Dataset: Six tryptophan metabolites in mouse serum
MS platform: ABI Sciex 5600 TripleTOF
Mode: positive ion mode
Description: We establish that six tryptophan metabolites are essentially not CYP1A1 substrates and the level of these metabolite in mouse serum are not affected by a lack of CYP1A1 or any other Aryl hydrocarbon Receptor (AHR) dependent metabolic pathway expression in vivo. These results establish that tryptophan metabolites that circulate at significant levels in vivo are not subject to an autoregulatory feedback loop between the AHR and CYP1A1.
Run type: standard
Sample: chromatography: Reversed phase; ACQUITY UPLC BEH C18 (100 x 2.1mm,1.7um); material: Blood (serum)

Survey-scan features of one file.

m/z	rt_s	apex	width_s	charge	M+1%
225.9127	272	4.0e1	18	-	-
319.1334	275	3.5e2	13	-	-
283.1740	275	2.6e2	8	-	-
81.9367	275	1.2e2	57	-	-
297.0834	275	1.1e2	16	-	-
99.9684	275	1.1e2	21	-	-
148.9324	275	8.3e1	18	-	-
235.1730	275	7.9e1	18	-	-
121.0642	275	6.0e1	70	-	-
165.0918	275	5.0e1	21	-	-
377.0925	277	4.1e1	21	-	-
135.9250	277	2.9e1	18	-	-
223.0640	280	6.1e1	73	-	-
226.9517	280	6.0e1	104	-	-
120.9675	280	3.0e1	21	-	-
142.9605	282	4.5e1	26	-	-
130.1588	285	2.4e2	13	-	-
275.1605	285	9.9e1	47	-	-
274.0894	285	6.3e1	13	-	-
193.0831	285	5.1e1	36	-	-
183.1004	285	4.7e1	28	-	-
88.0746	285	4.2e1	36	-	-
76.4856	285	2.6e1	31	-	-
207.0617	288	1.3e2	28	-	-
263.9016	288	1.1e2	13	-	-
281.0496	288	8.5e1	10	-	-
307.8638	288	7.4e1	16	-	-
292.1005	288	6.9e1	18	-	-
281.9038	288	5.5e1	23	-	-
236.1688	288	5.1e1	26	-	-
144.0653	288	4.4e1	28	-	-
224.0985	288	4.4e1	26	-	-
196.9138	288	4.1e1	21	-	-
128.1057	288	3.8e1	31	-	-
218.9257	288	3.8e1	16	-	-
116.1065	288	3.6e1	18	-	-
257.2476	288	3.4e1	39	-	-
393.2981	290	1.0e2	16	-	-
171.9934	290	1.0e2	21	-	-
125.9862	290	9.5e1	41	-	-
197.0795	290	8.9e1	26	-	-
56.9639	290	8.7e1	16	-	-
225.9156	290	6.8e1	31	-	-
111.0440	290	6.2e1	23	-	-
69.0106	290	6.0e1	65	-	-
215.1253	290	5.0e1	26	-	-
182.9855	290	4.6e1	16	-	-
99.0438	290	4.2e1	34	-	-
285.8827	293	4.9e1	31	-	-
446.1211	293	4.7e1	26	-	-
67.9978	295	3.0e1	16	-	-
355.1081	298	1.3e2	16	-	-
209.0784	298	9.8e1	28	-	-
219.1730	298	6.0e1	62	-	-
90.5059	298	5.9e1	23	-	-
178.1221	298	4.9e1	34	-	-
172.9559	298	4.8e1	75	-	-
520.1375	298	4.6e1	34	-	-
271.1531	298	4.5e1	23	-	-
185.9246	298	4.3e1	28	-	-
363.0732	301	6.4e1	34	-	-
204.0966	301	5.5e1	13	-	-
216.9203	301	4.6e1	28	-	-
165.0894	301	4.5e1	39	-	-
91.0540	301	3.6e1	117	-	-
363.1631	303	3.9e2	18	-	-
215.0883	303	9.9e1	47	-	-
216.0984	303	5.8e1	16	-	-
234.0971	303	4.5e1	36	-	-
132.9630	303	2.9e1	21	-	-
219.8944	303	2.3e1	21	-	-
261.1296	306	1.7e2	10	-	-
445.1166	306	1.2e2	10	-	-
115.0744	306	8.9e1	18	-	-
150.1263	306	8.0e1	16	-	-
125.0601	306	7.8e1	13	-	-
223.0942	306	6.8e1	47	-	-
161.0124	306	5.8e1	21	-	-
195.1199	306	5.6e1	36	-	-
223.9067	306	4.4e1	31	-	-
56.0490	306	2.9e1	47	-	-
113.9624	308	3.3e2	513	-	-
72.9363	308	2.5e2	23	-	-
229.1426	308	1.5e2	16	-	-
123.0535	308	1.3e2	13	-	-
305.1578	308	1.2e2	18	-	-
124.0859	308	1.0e2	78	-	-
170.0937	308	1.0e2	26	-	-
158.0951	308	7.2e1	23	-	-
125.9624	308	6.4e1	18	-	-
160.9634	308	6.1e1	62	-	-
249.1076	308	6.1e1	21	-	-
247.8932	308	4.5e1	23	-	-
348.8822	311	5.5e1	16	-	-
159.1118	311	4.3e1	60	-	-
171.0987	313	2.2e2	26	-	-
336.1257	313	1.1e2	39	-	-
286.9197	313	9.9e1	44	-	-
303.8800	313	8.2e1	28	-	-
184.9857	313	7.0e1	31	-	-
67.9987	313	6.9e1	16	-	-
235.1697	313	6.5e1	67	-	-
356.1120	313	5.9e1	21	-	-
205.0874	313	5.8e1	41	-	-
201.0722	313	5.5e1	23	-	-
365.1404	313	3.5e1	18	-	-
457.2632	316	5.9e2	16	-	-
356.2764	316	1.1e2	47	-	-
213.1096	316	8.4e1	75	-	-
77.9982	316	6.5e1	52	-	-
297.0817	316	6.3e1	16	-	-
227.0854	316	5.9e1	18	-	-
237.1089	316	5.6e1	21	-	-
273.1677	316	5.5e1	23	-	-
120.9682	316	5.2e1	26	-	-
127.0744	316	4.7e1	31	-	-
69.0443	316	4.1e1	73	-	-
370.8791	319	3.0e2	8	-	-
536.1619	319	5.8e1	26	-	-
332.2774	319	4.0e1	36	-	-
138.9796	319	3.8e1	23	-	-
146.0590	321	1.4e2	16	-	-
310.2045	321	5.8e1	23	-	-
181.9276	321	5.5e1	44	-	-
285.8843	321	5.3e1	21	-	-
145.0486	321	5.0e1	31	-	-
191.1047	321	3.8e1	21	-	-
211.1325	321	3.4e1	21	-	-
301.1395	324	1.4e2	36	-	-
245.0773	324	1.3e2	26	-	-
275.1595	324	1.1e2	13	-	-
385.3152	324	1.0e2	26	-	-
249.1818	324	9.9e1	18	-	-
256.0763	324	9.6e1	8	-	-
445.1197	324	8.0e1	39	-	-
331.2113	324	7.6e1	18	-	-
223.0932	324	6.5e1	10	-	-
139.9623	324	6.4e1	16	-	-
142.9615	324	6.1e1	36	-	-
177.0543	324	6.0e1	31	-	-
229.1061	324	5.8e1	18	-	-
183.0985	324	5.2e1	60	-	-
140.9610	326	3.4e1	47	-	-
407.1890	329	2.9e2	10	-	-
408.8875	329	2.8e2	8	-	-
215.1239	329	2.3e2	13	-	-
293.8532	329	1.3e2	16	-	-
257.2470	329	8.5e1	26	-	-
204.0948	329	7.8e1	18	-	-
228.0844	329	6.6e1	26	-	-
239.1617	329	6.5e1	21	-	-
262.8563	329	5.6e1	10	-	-
238.9355	329	5.1e1	21	-	-
251.1220	329	4.6e1	18	-	-
303.8832	332	5.0e1	28	-	-
110.0077	332	3.8e1	36	-	-
145.9290	334	1.9e2	16	-	-
273.0949	334	1.8e2	10	-	-
310.1146	334	1.0e2	39	-	-
209.1137	334	8.7e1	16	-	-
245.0994	334	7.1e1	26	-	-
161.0122	334	5.6e1	13	-	-
291.8597	334	5.0e1	16	-	-
373.0987	334	3.5e1	21	-	-
610.1787	337	6.7e1	36	-	-
193.0825	337	5.1e1	28	-	-
73.9443	337	3.4e1	18	-	-
359.0999	339	4.9e2	16	-	-
55.0081	339	2.0e2	60	-	-
68.9929	339	1.7e2	212	-	-
56.0493	339	3.0e1	13	-	-
283.1150	342	9.3e1	23	-	-
225.9151	342	6.4e1	52	-	-
185.0800	342	6.1e1	31	-	-
256.0784	342	5.0e1	21	-	-
122.9634	345	3.7e2	471	-	-
384.3101	345	3.1e2	215	-	-
126.9608	345	2.1e2	70	-	-
128.9697	345	1.9e2	13	-	-
84.9594	345	1.4e2	60	-	-
171.9911	345	1.1e2	18	-	-
211.0924	345	8.4e1	28	-	-
67.0206	345	8.3e1	18	-	-
205.0846	345	5.7e1	28	-	-
249.1845	347	2.4e2	28	-	-
313.1427	347	2.1e2	41	-	-
182.9611	347	2.0e2	10	-	-
195.1003	347	1.9e2	18	-	-
371.3148	347	1.9e2	16	-	-
62.8655	347	1.7e2	10	-	-
191.0662	347	1.3e2	23	-	-
355.1073	347	1.3e2	23	-	-
83.9404	347	9.3e1	18	-	-
363.0744	347	8.1e1	41	-	-
292.1015	347	7.2e1	18	-	-
377.0864	347	6.6e1	13	-	-
327.0767	347	6.1e1	31	-	-
123.0798	347	6.1e1	96	-	-
90.5060	347	5.6e1	31	-	-
120.9674	347	5.6e1	34	-	-
88.0751	347	5.2e1	41	-	-
285.2782	347	4.5e1	39	-	-
332.0941	350	2.1e2	13	-	-
451.2142	350	1.7e2	13	-	-
285.1315	350	1.1e2	39	-	-
191.9329	350	1.1e2	34	-	-
348.8874	350	9.6e1	31	-	-
159.1129	350	7.0e1	18	-	-
157.9650	350	5.2e1	60	-	-
139.0740	350	4.1e1	28	-	-
129.0522	352	1.2e2	21	-	-
414.2670	352	1.0e2	31	-	-
145.9540	352	9.4e1	28	-	-
223.0955	352	8.4e1	21	-	-
70.9903	352	5.4e1	26	-	-
178.1234	352	5.1e1	41	-	-
301.1421	355	1.1e2	23	-	-
294.8646	355	4.9e1	44	-	-
271.1141	358	9.7e1	28	-	-
257.1465	358	9.0e1	16	-	-
197.0776	358	6.6e1	23	-	-
69.0107	358	4.7e1	16	-	-
281.0565	358	3.9e1	16	-	-
135.9264	358	3.0e1	47	-	-
371.1028	360	1.1e2	62	-	-
351.0964	360	8.5e1	21	-	-
313.9030	360	7.2e1	10	-	-
115.9388	360	3.6e1	70	-	-
211.0953	363	7.0e1	13	-	-
127.0383	363	2.7e1	28	-	-
275.1591	365	3.5e2	8	-	-
131.9676	365	6.8e1	111	-	-
280.1648	365	5.5e1	16	-	-
139.1104	365	5.1e1	18	-	-
279.0931	368	2.2e2	60	-	-
193.0822	368	1.5e2	10	-	-
141.0675	368	9.8e1	23	-	-
259.1141	368	9.7e1	10	-	-
209.9434	368	8.2e1	13	-	-
184.9849	368	6.0e1	16	-	-
143.0813	368	5.5e1	26	-	-
219.1734	368	4.9e1	13	-	-
313.8808	368	4.6e1	10	-	-
237.1123	368	4.2e1	23	-	-
73.9445	368	3.8e1	16	-	-
110.0594	368	2.9e1	26	-	-
143.1060	370	3.5e1	31	-	-
317.1204	373	2.8e2	13	-	-
295.8550	373	8.9e1	41	-	-
56.9644	373	4.2e1	78	-	-
194.1162	376	4.9e2	13	-	-
361.2364	376	1.9e2	21	-	-
286.9192	376	1.7e2	21	-	-
195.1180	376	1.7e2	18	-	-
269.1353	376	1.7e2	28	-	-
125.9631	376	1.2e2	10	-	-
386.1521	376	1.2e2	10	-	-
137.9637	376	1.2e2	18	-	-
253.1791	376	9.7e1	13	-	-
225.1096	376	7.7e1	18	-	-
157.0839	376	7.6e1	73	-	-
153.0895	376	6.3e1	16	-	-
52.0056	376	5.9e1	83	-	-
161.0134	376	5.6e1	41	-	-
183.1039	376	5.5e1	23	-	-
208.9436	378	3.7e2	155	-	-
226.9523	378	2.6e2	21	-	-
183.0734	378	1.9e2	18	-	-
256.0774	378	1.8e2	23	-	-
156.0421	378	1.8e2	10	-	-
215.1252	378	1.5e2	13	-	-
136.0605	378	1.0e2	21	-	-
131.1158	378	1.0e2	21	-	-
207.0994	378	9.0e1	44	-	-
108.9591	378	8.4e1	13	-	-
204.0986	378	7.6e1	31	-	-
245.8886	378	5.6e1	31	-	-
123.0537	378	5.0e1	36	-	-
171.1490	378	4.7e1	21	-	-
226.9100	378	4.0e1	18	-	-
53.8426	381	7.4e1	13	-	-
188.0696	383	5.5e2	16	-	-
245.0783	383	1.5e2	119	-	-
134.0804	383	6.6e1	47	-	-
139.9619	383	6.5e1	21	-	-
311.1119	383	6.5e1	23	-	-
293.1369	383	6.3e1	26	-	-
177.0537	383	5.4e1	52	-	-
111.0796	383	5.1e1	28	-	-
69.0139	383	4.8e1	16	-	-
303.1386	383	4.2e1	23	-	-
130.0649	386	7.1e2	8	-	-
335.1253	386	5.8e2	62	-	-
82.9963	386	1.8e2	142	-	-
414.2695	386	1.5e2	23	-	-
237.8621	386	1.5e2	16	-	-
519.1394	386	1.3e2	21	-	-
286.9222	386	1.2e2	13	-	-
80.0486	386	7.6e1	34	-	-
267.1205	386	6.9e1	47	-	-
536.1651	386	6.5e1	52	-	-
139.9876	386	5.5e1	39	-	-
90.5067	386	5.3e1	57	-	-
253.1050	386	4.5e1	39	-	-
239.1258	389	5.1e1	13	-	-
109.1001	389	3.6e1	26	-	-
185.1147	391	2.0e2	16	-	-
281.0513	391	5.0e1	21	-	-
158.0960	391	4.3e1	16	-	-
239.0889	394	3.4e2	21	1	21
356.2784	394	8.9e1	23	-	-
261.1291	394	6.2e1	47	-	-
183.1009	394	6.1e1	23	-	-
331.2075	394	4.9e1	26	-	-
56.0492	394	3.6e1	36	-	-
56.9418	394	2.2e1	18	-	-
182.1901	396	2.8e2	8	-	-
128.1065	396	7.2e1	85	-	-
279.1564	396	5.6e1	28	-	-
229.1398	396	5.4e1	23	-	-
137.0600	396	4.9e1	26	-	-
250.1876	399	4.6e1	18	-	-
209.1129	399	4.0e1	21	-	-
74.0587	399	2.3e1	18	-	-
55.0084	402	2.1e2	132	-	-
70.9910	402	3.9e1	23	-	-
97.9994	402	3.7e1	16	-	-
301.0732	404	7.1e1	16	-	-
237.9427	404	3.5e1	18	-	-
223.1322	404	3.4e1	16	-	-
313.1463	407	1.7e2	60	-	-
128.9694	407	1.0e2	16	-	-
349.1853	407	9.6e1	18	-	-
310.1106	407	9.4e1	18	-	-
140.9934	407	9.2e1	21	-	-
223.0955	407	9.0e1	36	-	-
313.9039	407	8.5e1	36	-	-
69.0166	407	6.4e1	26	-	-
91.0536	407	5.6e1	28	-	-
237.1074	407	5.1e1	18	-	-
216.9239	407	4.3e1	23	-	-
151.1116	407	4.3e1	18	-	-
257.1479	409	1.9e2	16	-	-
359.2037	409	1.7e2	13	-	-
235.1704	409	1.1e2	26	-	-
77.3425	409	1.0e2	31	-	-
62.8657	409	9.1e1	34	-	-
121.0633	409	8.3e1	18	-	-
78.9985	409	8.0e1	52	-	-
169.0862	409	6.5e1	28	-	-
303.8836	409	6.3e1	34	-	-
110.0082	409	5.7e1	124	-	-
133.9275	412	1.4e2	26	-	-
355.1093	412	8.0e1	16	-	-
209.1164	412	7.4e1	91	-	-
144.0646	412	4.5e1	31	-	-
241.1054	415	2.0e2	21	-	-
313.1421	415	1.9e2	49	-	-
275.8918	415	1.1e2	31	-	-
69.0448	415	4.3e1	73	-	-
139.9638	415	3.6e1	21	-	-
167.1033	417	3.8e2	8	-	-
109.1006	417	3.3e2	8	-	-
279.1588	417	2.2e2	10	-	-
184.9851	417	1.8e2	18	-	-
371.3151	417	1.6e2	18	-	-
271.1516	417	1.2e2	13	-	-
385.3180	417	1.1e2	21	-	-
148.9318	417	1.1e2	16	-	-
181.0833	417	1.0e2	23	-	-
123.9662	417	9.3e1	16	-	-
177.0904	417	9.3e1	21	-	-
154.9657	417	9.3e1	44	-	-
136.1117	417	8.7e1	23	-	-
227.0884	417	8.4e1	18	-	-
386.1526	417	7.3e1	26	-	-
177.9130	417	6.2e1	10	-	-
77.9980	417	5.8e1	36	-	-
140.0676	422	7.3e2	412	-	-
279.0943	422	1.8e2	41	-	-
261.1304	422	1.7e2	16	-	-
243.1214	422	1.3e2	13	-	-
251.1279	422	1.2e2	31	-	-
221.1529	422	9.3e1	31	-	-
56.1547	422	7.5e1	31	-	-
207.1012	422	6.9e1	18	-	-
195.1218	422	6.2e1	18	-	-
186.9820	422	4.3e1	26	-	-
336.1286	425	2.3e2	31	-	-
309.1278	425	1.9e2	18	-	-
301.1416	425	1.3e2	36	-	-
225.9109	425	9.1e1	10	-	-
363.0758	425	9.1e1	23	-	-
253.9085	425	8.4e1	26	-	-
536.1652	425	7.5e1	23	-	-
348.8863	425	6.8e1	34	-	-
158.0956	425	6.5e1	16	-	-
193.1192	425	5.3e1	21	-	-
273.1669	427	4.1e2	18	-	-
329.1586	427	1.2e2	36	-	-
